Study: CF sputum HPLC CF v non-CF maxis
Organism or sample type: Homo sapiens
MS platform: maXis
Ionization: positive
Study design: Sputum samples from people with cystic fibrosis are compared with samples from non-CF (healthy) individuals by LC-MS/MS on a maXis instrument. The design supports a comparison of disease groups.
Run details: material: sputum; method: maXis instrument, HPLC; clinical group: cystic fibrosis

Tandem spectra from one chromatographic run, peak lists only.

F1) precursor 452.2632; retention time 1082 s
# vs (> 50 %)
173.128
# s (20–50 %)
201.124 255.145 302.170 402.212 435.332
# m (5–20 %)
118.087 120.082 174.130 185.092 205.118 212.140 229.154 238.119 385.186 403.213 436.337 449.240

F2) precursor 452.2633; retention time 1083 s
# vs (> 50 %)
173.128
# s (20–50 %)
201.123 255.144 302.171
# m (5–20 %)
118.086 120.081 174.132 205.119 212.137 229.153 245.130 256.148 303.169 385.186 402.213 435.331 436.334 449.239

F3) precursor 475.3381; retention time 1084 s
# vs (> 50 %)
120.080 201.124 229.155
# s (20–50 %)
129.103 130.066 132.100 147.108 166.085 183.116 185.163 187.104 200.138 213.159 228.136 230.155 237.130 245.123 246.138

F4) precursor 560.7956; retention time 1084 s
# vs (> 50 %)
132.102 223.107 231.171 251.102 380.145 398.166
# s (20–50 %)
493.228 497.234
# m (5–20 %)
186.087 215.139 224.111 232.172 252.104 285.156 287.134 370.175 381.148 494.228

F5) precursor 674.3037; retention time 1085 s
# vs (> 50 %)
251.122 279.116
# s (20–50 %)
120.080 166.086 231.098 267.134 277.118 378.166 408.158
# m (5–20 %)
203.100 213.087 252.125 263.137 280.119 360.157 396.174 409.160 509.205

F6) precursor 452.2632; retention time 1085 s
# vs (> 50 %)
173.128
# s (20–50 %)
118.085 120.080 201.123 227.173 229.154 235.109
# m (5–20 %)
132.103 166.083 174.132 199.180 205.118 212.140 255.145 297.158 302.172 385.182 402.212

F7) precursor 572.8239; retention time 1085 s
# vs (> 50 %)
215.139 223.108 273.134 301.131 380.145
# s (20–50 %)
120.081 132.101 219.150 251.105 302.133
# m (5–20 %)
159.091 187.085 224.109 231.170 274.134 283.118 303.176 414.215

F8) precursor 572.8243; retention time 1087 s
# vs (> 50 %)
223.108 273.134 301.130 380.145
# s (20–50 %)
120.080 132.102 136.075 215.138 219.150 247.143 251.102 284.101 414.212
# m (5–20 %)
175.118 274.137 302.132 303.177 416.258

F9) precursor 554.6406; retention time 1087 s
# vs (> 50 %)
230.078
# s (20–50 %)
184.071 202.080 229.155 242.149 343.163 355.236
# m (5–20 %)
120.080 157.133 185.058 201.124 215.141 231.080 245.075 284.124 316.224 325.156 517.307

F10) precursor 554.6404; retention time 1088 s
# vs (> 50 %)
202.082 230.077
# s (20–50 %)
120.081 184.071 185.054 201.123 229.154 242.149 281.115 298.140 325.150 343.161 355.234 426.266
# m (5–20 %)
344.159 387.709 446.278 517.309

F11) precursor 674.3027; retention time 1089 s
# vs (> 50 %)
251.121 263.138 279.117
# s (20–50 %)
166.087 231.098 267.134 323.174 378.166 408.160 510.227
# m (5–20 %)
120.082 159.093 213.088 215.139 252.129 277.118 280.119 295.176

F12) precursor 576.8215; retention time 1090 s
# vs (> 50 %)
120.081 219.149
# s (20–50 %)
220.151 245.135 247.145 300.154 575.278
# m (5–20 %)
104.054 159.090 159.111 166.084 215.138 229.119 229.156 240.097 272.123 273.131 288.204
